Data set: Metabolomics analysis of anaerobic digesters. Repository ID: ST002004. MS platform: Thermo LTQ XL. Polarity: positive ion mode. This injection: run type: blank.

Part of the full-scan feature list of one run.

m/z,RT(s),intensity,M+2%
146.094,923,1.8e4,-
104.107,923,1.6e4,-
164.104,924,2.5e4,-
326.066,924,1.8e4,-
232.929,924,1.4e4,-
164.140,924,1.4e4,-
391.284,924,1.2e4,-
288.117,924,1.0e4,-
157.997,924,1.0e4,-
260.957,924,9.8e3,-
499.372,924,8.7e3,-
200.008,924,8.5e3,-
200.019,924,5.1e4,-
200.027,924,4.8e4,-
112.895,924,1.9e4,-
512.929,924,1.3e4,-
200.034,924,1.1e4,-
411.321,924,9.4e3,-
258.971,924,8.4e3,-
391.224,925,9.5e3,-
146.099,925,8.5e3,-
158.001,926,1.4e4,-
165.050,926,1.1e4,-
139.991,926,1.1e4,-
228.493,926,1.0e4,-
358.367,926,8.5e3,-
117.113,927,2.0e4,-
164.121,927,1.2e4,-
153.090,927,1.1e4,-
163.132,927,1.0e4,-
181.030,927,7.2e3,-
269.100,927,6.6e3,-
192.052,928,1.0e4,-
279.038,928,9.0e3,-
452.917,930,1.1e4,-
286.107,930,1.0e4,-
69.044,930,6.0e3,-
81.987,931,5.4e4,-
98.975,931,4.8e4,-
200.027,931,2.9e4,-
611.354,931,1.3e4,-
83.060,931,1.0e4,-
109.076,931,8.3e3,-
158.986,932,2.3e4,-
213.934,932,1.8e4,-
326.066,932,1.4e4,-
193.142,932,1.1e4,-
90.526,932,1.1e4,-
194.632,932,1.0e4,-
251.043,932,8.0e3,-
98.965,932,6.4e3,-
158.987,932,1.3e4,-
243.287,932,1.1e4,-
167.963,932,6.2e3,-
391.284,933,1.2e4,-
98.000,933,1.0e4,-
114.892,933,7.9e3,-
282.013,936,1.3e4,-
66.149,936,1.1e4,-
355.944,936,1.0e4,-
72.879,936,7.4e3,-
164.114,937,5.2e4,-
200.028,937,3.3e4,-
139.987,937,7.2e3,-
256.952,938,1.3e4,-
207.488,938,8.6e3,-
165.109,939,2.2e5,-
325.073,939,1.9e4,-
507.328,939,1.4e4,-
159.015,939,1.1e4,-
251.043,939,7.4e3,-
98.975,940,4.3e4,-
321.130,940,1.2e4,-
98.000,940,9.3e3,-
302.305,940,9.3e3,-
158.000,940,7.6e3,-
278.054,940,7.1e3,-
146.094,940,1.6e4,-
146.099,940,1.2e4,-
164.098,940,1.1e4,-
105.042,940,8.9e3,-
296.927,940,7.5e3,-
164.120,943,1.2e4,-
102.033,943,9.9e3,-
155.153,943,7.8e3,-
221.022,944,7.4e3,-
365.969,945,9.8e3,-
260.956,945,9.1e3,-
274.273,945,8.8e3,-
59.073,945,8.3e3,-
365.156,945,8.1e3,-
98.965,945,7.6e3,-
163.132,945,6.7e3,-
200.945,945,6.2e3,-
59.062,945,5.5e3,-
164.106,946,6.2e4,-
124.094,947,1.8e4,-
114.091,947,1.5e4,-
104.107,947,1.3e4,-
288.117,947,1.2e4,-
79.991,947,1.2e4,-
286.106,947,1.1e4,-
219.020,948,7.0e3,-
136.940,948,1.8e5,-
120.966,948,2.7e4,-
208.557,948,9.2e3,-
131.162,948,8.8e3,-
109.076,948,6.8e3,-
129.102,948,5.4e3,-
286.118,949,1.8e4,-
60.057,949,1.1e4,-
259.059,949,8.6e3,-
168.122,951,1.0e4,-
218.974,951,1.0e4,-
321.130,951,9.6e3,-
72.879,951,9.2e3,-
200.019,952,4.4e4,-
567.328,952,2.1e4,-
325.072,952,1.5e4,-
286.107,952,1.2e4,-
358.367,952,9.4e3,-
118.086,953,2.2e4,-
200.031,953,1.5e4,-
164.120,953,1.1e4,-
165.050,953,7.2e3,-
391.223,953,6.9e3,-
80.993,954,1.7e4,-
257.967,954,1.1e4,-
611.354,954,1.1e4,-
200.010,955,8.8e3,-
155.154,955,8.2e3,-
355.944,955,8.1e3,-
512.929,955,7.3e3,-
201.019,956,1.1e4,-
146.099,956,1.0e4,-
207.159,956,1.0e4,-
82.970,956,7.6e3,-
98.975,957,3.3e4,-
480.283,957,1.2e4,-
256.952,958,1.7e4,-
199.180,958,1.0e4,-
100.112,959,6.5e3,-
191.022,960,1.5e4,-
164.079,960,1.3e4,-
159.015,960,6.5e3,-
112.895,961,2.6e4,-
114.091,961,2.2e4,-
436.254,961,8.7e3,-
200.945,961,7.5e3,-
185.021,961,6.9e3,-
222.026,961,6.0e3,-
164.106,962,5.7e4,-
164.140,962,1.1e4,-
306.263,962,7.5e3,-
256.952,963,1.7e4,-
326.066,963,1.6e4,-
193.143,963,8.3e3,-
59.066,963,7.7e3,-
158.985,964,1.6e4,-
223.010,964,9.3e3,-
199.982,964,8.2e3,-
117.113,964,2.6e4,-
480.279,964,1.9e4,-
200.042,964,1.9e4,-
153.089,964,1.7e4,-
168.122,964,1.1e4,-
180.994,964,1.0e4,-
107.031,964,8.5e3,-
158.996,965,3.7e5,-
118.086,965,3.4e4,-
139.990,965,1.1e4,-
286.483,965,9.3e3,-
256.956,965,8.9e3,-
391.225,965,7.0e3,-
204.141,965,6.7e3,-
325.073,966,1.5e4,-
268.103,967,1.2e4,-
158.985,968,2.7e4,-
105.042,968,1.3e4,-
455.347,969,2.1e4,-
131.162,969,1.1e4,-
200.028,970,3.0e4,-
146.980,970,1.9e4,-
200.030,970,1.5e4,-
325.072,970,1.2e4,-
288.117,970,1.1e4,-
172.907,970,1.0e4,-
164.123,970,9.8e3,-
207.158,970,7.5e3,-
219.006,970,6.1e3,-
164.103,971,2.0e4,-
59.061,972,3.9e4,-
98.975,972,3.0e4,-
286.107,972,1.3e4,-
90.525,972,7.9e3,-
77.071,972,3.1e4,-
146.093,972,2.6e4,-
176.139,972,2.4e4,-
150.094,972,1.4e4,-
306.263,972,1.2e4,-
